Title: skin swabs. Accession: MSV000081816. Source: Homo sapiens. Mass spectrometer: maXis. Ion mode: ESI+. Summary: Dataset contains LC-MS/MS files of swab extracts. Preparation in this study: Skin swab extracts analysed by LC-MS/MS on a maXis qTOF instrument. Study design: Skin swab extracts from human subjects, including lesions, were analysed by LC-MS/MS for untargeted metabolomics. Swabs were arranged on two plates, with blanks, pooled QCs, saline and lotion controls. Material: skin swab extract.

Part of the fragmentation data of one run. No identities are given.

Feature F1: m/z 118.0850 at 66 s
75.052, 11.6 / 118.086, 100.0

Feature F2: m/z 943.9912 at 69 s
225.059, 23.9 / 228.132, 26.6 /
244.091, 15.1 / 579.876, 24.7 /
625.931, 17.5 / 652.974, 17.7 /
718.991, 19.9 / 723.846, 13.2 /
736.907, 12.6 / 944.002, 100.0

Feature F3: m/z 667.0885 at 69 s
229.121, 15.1 / 262.003, 11.8 /
286.962, 11.9 / 342.923, 14.8 /
393.969, 9.4 / 415.963, 12.3 /
475.833, 12.7 / 540.014, 11.9 /
622.027, 100.0 / 622.114, 9.1

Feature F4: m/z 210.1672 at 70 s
147.117, 26.8 / 163.040, 30.3 /
168.027, 21.4 / 169.045, 33.4 /
181.063, 8.2 / 193.161, 27.4 /
210.166, 100.0

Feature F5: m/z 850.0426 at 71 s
228.907, 24.7 / 267.019, 20.6 /
337.947, 28.4 / 611.257, 39.7 /
675.971, 31.2 / 708.045, 23.8 /
807.994, 96.9 / 808.118, 34.1 /
808.951, 20.9 / 850.042, 100.0

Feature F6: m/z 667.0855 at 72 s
331.950, 10.7 / 430.932, 10.2 /
455.990, 9.4 / 457.987, 8.7 /
462.011, 10.7 / 476.976, 9.4 /
622.032, 100.0 / 622.158, 11.5 /
623.026, 32.4 / 623.101, 10.3

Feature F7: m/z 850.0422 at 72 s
291.930, 25.5 / 328.967, 27.2 /
344.937, 27.5 / 583.962, 22.8 /
594.664, 21.8 / 655.969, 22.5 /
675.995, 24.5 / 807.991, 100.0 /
808.108, 18.8 / 809.023, 20.5

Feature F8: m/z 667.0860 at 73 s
228.120, 6.7 / 334.926, 6.8 /
413.973, 6.8 / 455.980, 6.8 /
477.988, 15.8 / 540.062, 7.7 /
577.064, 7.7 / 622.026, 100.0 /
623.024, 12.9 / 624.020, 6.8

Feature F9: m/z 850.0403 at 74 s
157.084, 12.3 / 206.134, 20.7 /
234.128, 12.7 / 306.841, 15.5 /
351.973, 13.4 / 419.748, 13.6 /
675.997, 15.3 / 676.969, 12.9 /
808.003, 100.0 / 824.781, 13.8

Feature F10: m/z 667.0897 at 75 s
289.941, 10.4 / 328.110, 9.1 /
393.980, 8.6 / 433.977, 8.0 /
462.853, 8.5 / 540.022, 7.6 /
608.771, 12.0 / 622.027, 100.0 /
623.016, 9.4 / 647.165, 7.9

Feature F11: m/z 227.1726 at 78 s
96.077, 17.2 / 114.089, 14.1 /
114.969, 10.1 / 116.071, 10.4 /
140.986, 12.1 / 142.961, 8.9 /
161.977, 8.7 / 183.107, 10.2 /
186.965, 13.1 / 227.172, 100.0

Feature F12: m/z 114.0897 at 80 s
86.061, 12.6 / 114.091, 100.0

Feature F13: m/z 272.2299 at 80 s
96.077, 16.4 / 176.015, 10.1 /
196.118, 6.3 / 203.957, 11.9 /
209.156, 11.1 / 210.161, 17.6 /
219.048, 19.8 / 227.174, 100.0 /
228.243, 7.1 / 248.967, 10.7

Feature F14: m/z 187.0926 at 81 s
98.059, 4.0 / 100.932, 4.6 /
114.968, 3.2 / 142.060, 3.6 /
144.076, 3.4 / 145.925, 3.4 /
146.059, 9.7 / 163.105, 4.2 /
163.940, 4.2 / 187.091, 100.0

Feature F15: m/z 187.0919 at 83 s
85.062, 4.9 / 139.961, 4.6 /
140.069, 5.2 / 145.948, 8.8 /
146.058, 9.3 / 163.934, 5.5 /
163.963, 4.9 / 170.058, 6.3 /
181.948, 4.3 / 187.091, 100.0

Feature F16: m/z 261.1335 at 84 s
187.073, 32.2 / 198.111, 100.0 /
226.103, 74.8 / 236.974, 32.2

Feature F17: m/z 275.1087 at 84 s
120.079, 29.4 / 186.117, 21.4 /
193.926, 29.9 / 215.084, 5.8 /
227.162, 6.0 / 228.178, 16.6 /
229.881, 15.8 / 273.167, 20.3 /
275.107, 100.0

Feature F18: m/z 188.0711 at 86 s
119.066, 15.9 / 129.960, 14.3 /
130.090, 12.4 / 146.061, 24.6 /
147.981, 7.9 / 148.012, 4.1 /
172.038, 11.0 / 188.068, 100.0

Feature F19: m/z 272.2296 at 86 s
209.161, 18.9 / 214.916, 15.3 /
227.178, 100.0 / 228.183, 19.1 /
231.176, 27.7 / 237.014, 10.8 /
240.135, 19.8

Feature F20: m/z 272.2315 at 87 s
211.948, 16.6 / 225.191, 3.6 /
227.170, 100.0 / 228.182, 20.9 /
237.125, 15.2

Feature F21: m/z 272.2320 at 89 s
100.108, 22.2 / 157.094, 16.8 /
180.984, 14.4 / 192.089, 16.8 /
219.120, 20.2 / 227.179, 100.0 /
228.177, 13.4 / 230.126, 5.4

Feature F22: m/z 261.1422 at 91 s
130.047, 28.8 / 132.101, 100.0 /
213.093, 14.7 / 243.129, 21.6

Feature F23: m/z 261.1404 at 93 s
80.946, 9.7 / 132.104, 25.4 /
189.162, 10.4 / 244.115, 16.6 /
261.143, 100.0

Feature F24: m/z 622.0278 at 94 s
247.995, 4.1 / 249.903, 3.9 /
309.951, 3.5 / 351.956, 6.2 /
374.026, 4.4 / 391.975, 5.4 /
393.968, 5.7 / 540.003, 11.2 /
558.018, 11.2 / 622.028, 100.0

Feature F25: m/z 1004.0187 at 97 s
274.800, 25.9 / 465.810, 43.2 /
646.895, 22.4 / 683.786, 26.5 /
777.653, 27.9 / 820.046, 20.4 /
943.997, 100.0 / 944.150, 23.5 /
945.000, 22.1 / 982.955, 15.3

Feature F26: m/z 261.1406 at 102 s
86.094, 41.0 / 132.104, 66.1 /
159.095, 35.5 / 198.110, 100.0 /
216.135, 52.5 / 218.132, 60.6 /
219.944, 35.0 / 234.141, 9.8 /
245.119, 96.7

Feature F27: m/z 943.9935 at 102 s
207.060, 11.5 / 407.459, 6.6 /
448.088, 17.5 / 543.866, 9.7 /
587.105, 11.0 / 643.063, 7.7 /
682.899, 10.0 / 712.729, 10.0 /
844.749, 9.3 / 943.996, 100.0

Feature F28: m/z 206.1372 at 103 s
128.952, 8.1 / 129.055, 10.8 /
145.046, 7.8 / 149.098, 6.7 /
171.115, 11.1 / 188.067, 11.1 /
206.135, 100.0

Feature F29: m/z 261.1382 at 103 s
87.087, 9.7 / 244.117, 11.4 /
261.137, 100.0

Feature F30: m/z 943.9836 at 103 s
228.126, 51.9 / 572.016, 100.0 /
681.968, 17.6 / 713.085, 38.9 /
797.291, 73.2 / 805.991, 34.3 /
807.290, 15.7

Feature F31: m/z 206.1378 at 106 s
80.947, 100.0 / 188.124, 71.2

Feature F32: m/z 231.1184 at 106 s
129.056, 11.5 / 197.146, 2.4 /
231.116, 100.0

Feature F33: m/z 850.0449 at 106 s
206.142, 28.8 / 226.099, 22.6 /
229.130, 23.2 / 348.976, 23.5 /
618.217, 23.8 / 677.951, 21.8 /
696.003, 22.9 / 808.000, 100.0 /
809.044, 20.3 / 850.049, 44.1

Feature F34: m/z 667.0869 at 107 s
164.922, 9.2 / 225.936, 7.7 /
382.830, 8.0 / 478.118, 7.6 /
496.004, 8.2 / 540.011, 12.3 /
540.987, 5.5 / 622.029, 100.0 /
623.027, 11.3 / 625.087, 6.4

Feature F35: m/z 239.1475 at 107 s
89.059, 25.8 / 133.079, 97.6 /
135.091, 9.8 / 142.936, 36.1 /
151.146, 27.1 / 154.913, 35.6 /
178.990, 18.0 / 195.117, 4.5 /
223.114, 34.4 / 239.145, 100.0

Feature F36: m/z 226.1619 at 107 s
95.050, 33.3 / 103.075, 61.2 /
140.969, 18.3 / 163.077, 24.0 /
208.037, 3.8 / 209.086, 17.3 /
209.131, 100.0 / 210.141, 35.9

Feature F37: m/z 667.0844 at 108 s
244.082, 8.4 / 274.867, 9.2 /
366.975, 8.4 / 395.981, 15.5 /
436.869, 9.4 / 480.781, 7.3 /
512.099, 9.9 / 622.027, 100.0 /
622.101, 12.3 / 623.052, 23.6

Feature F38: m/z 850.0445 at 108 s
205.844, 25.4 / 214.123, 24.9 /
216.091, 19.7 / 264.889, 25.7 /
388.987, 21.1 / 656.044, 22.0 /
688.737, 17.9 / 808.004, 100.0 /
809.003, 46.8 / 850.046, 42.5

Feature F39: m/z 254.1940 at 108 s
119.058, 19.1 / 121.083, 17.2 /
133.084, 13.5 / 170.991, 13.6 /
173.132, 9.6 / 209.135, 100.0 /
237.103, 9.3 / 237.224, 10.0 /
239.147, 97.0 / 254.194, 92.9

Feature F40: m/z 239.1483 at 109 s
89.060, 32.9 / 133.081, 44.4 /
177.097, 16.4 / 194.074, 10.4 /
195.125, 48.3 / 201.986, 4.6 /
239.144, 100.0

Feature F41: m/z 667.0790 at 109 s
267.965, 10.0 / 289.945, 14.3 /
327.953, 14.7 / 351.956, 18.4 /
416.954, 13.7 / 537.309, 12.9 /
622.030, 100.0 / 623.039, 23.7 /
664.048, 9.7 / 665.331, 11.4

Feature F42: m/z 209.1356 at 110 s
103.074, 44.0 / 139.067, 23.1 /
147.102, 50.0 / 165.108, 25.6 /
184.966, 18.6 / 191.110, 25.1 /
209.135, 100.0

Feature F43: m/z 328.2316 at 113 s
106.048, 22.9 / 220.062, 28.2 /
223.043, 30.1 / 235.113, 20.1 /
242.065, 23.8 / 246.863, 22.6 /
248.111, 16.9 / 283.169, 91.6 /
285.283, 19.4 / 328.233, 100.0

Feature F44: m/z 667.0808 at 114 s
314.945, 10.5 / 379.930, 10.5 /
468.894, 11.9 / 478.998, 14.4 /
516.875, 13.9 / 540.025, 11.6 /
541.099, 11.3 / 622.024, 100.0 /
623.022, 26.7 / 665.218, 13.5

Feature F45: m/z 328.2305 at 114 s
89.059, 21.0 / 116.067, 29.4 /
147.065, 14.2 / 171.104, 11.6 /
211.072, 11.4 / 283.176, 100.0 /
285.278, 12.4 / 288.905, 11.1 /
293.011, 13.0 / 298.029, 13.0

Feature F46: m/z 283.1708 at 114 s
89.060, 28.0 / 133.082, 26.6 /
169.198, 15.1 / 228.041, 15.5 /
240.154, 15.1 / 245.005, 26.3 /
245.227, 26.6 / 266.160, 13.9 /
266.966, 20.2 / 283.174, 100.0

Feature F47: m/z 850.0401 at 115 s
208.092, 20.4 / 319.935, 23.7 /
440.919, 21.9 / 451.954, 18.6 /
675.966, 19.5 / 692.171, 20.7 /
746.252, 31.4 / 807.983, 57.1 /
808.021, 100.0 / 809.000, 32.8

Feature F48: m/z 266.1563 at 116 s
172.934, 21.0 / 194.145, 69.5 /
198.958, 23.2 / 240.130, 100.0

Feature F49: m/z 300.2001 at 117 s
89.056, 13.0 / 131.069, 4.5 /
133.082, 11.1 / 151.095, 5.4 /
173.058, 5.1 / 177.108, 12.3 /
235.043, 4.4 / 265.152, 4.4 /
283.174, 100.0 / 284.176, 12.8

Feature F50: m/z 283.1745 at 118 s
133.084, 100.0 / 237.127, 25.7 /
241.187, 25.7 / 266.159, 28.7

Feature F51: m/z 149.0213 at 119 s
91.056, 15.4 / 132.013, 16.0 /
149.020, 100.0

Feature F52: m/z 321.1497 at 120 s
131.969, 9.9 / 259.121, 9.3 /
263.157, 5.2 / 263.204, 9.3 /
280.169, 9.4 / 303.133, 36.9 /
303.225, 1.9 / 304.146, 6.6 /
319.135, 100.0 / 321.150, 75.6

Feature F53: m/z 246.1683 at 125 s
85.025, 12.2 / 132.031, 9.7 /
156.060, 4.1 / 170.970, 7.0 /
187.094, 8.2 / 199.179, 11.3 /
200.134, 8.5 / 210.150, 13.0 /
246.166, 100.0

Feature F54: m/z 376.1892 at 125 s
120.082, 14.1 / 228.116, 8.6 /
245.120, 16.3 / 283.083, 6.6 /
329.131, 9.5 / 333.170, 8.1 /
376.190, 100.0

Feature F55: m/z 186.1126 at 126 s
116.969, 70.3 / 168.100, 63.4 /
169.084, 81.2 / 186.115, 100.0

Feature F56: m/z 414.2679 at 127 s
133.103, 5.3 / 220.153, 10.2 /
228.140, 5.7 / 264.176, 9.7 /
282.173, 5.3 / 308.210, 9.2 /
342.152, 5.7 / 352.228, 5.4 /
412.244, 6.6 / 414.266, 100.0

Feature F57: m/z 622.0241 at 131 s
270.922, 9.0 / 311.944, 8.1 /
351.964, 8.2 / 455.191, 7.3 /
509.317, 8.9 / 540.013, 13.7 /
607.358, 8.4 / 614.358, 7.8 /
616.398, 7.8 / 622.027, 100.0

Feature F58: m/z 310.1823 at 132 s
116.071, 10.2 / 132.100, 13.3 /
147.067, 9.5 / 267.141, 7.0 /
271.131, 10.9 / 282.195, 10.2 /
288.046, 10.9 / 294.180, 7.1 /
295.139, 9.6 / 310.185, 100.0

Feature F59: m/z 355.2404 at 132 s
117.062, 43.0 / 133.093, 42.3 /
160.093, 42.0 / 176.125, 53.3 /
204.122, 69.3 / 205.127, 54.7 /
292.176, 34.7 / 310.184, 100.0 /
311.121, 23.0 / 320.164, 22.3

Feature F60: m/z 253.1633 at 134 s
89.054, 28.1 / 103.075, 84.7 /
111.043, 22.6 / 133.086, 36.9 /
143.993, 29.9 / 173.079, 35.8 /
177.104, 27.7 / 217.103, 79.2 /
221.142, 27.0 / 253.164, 100.0
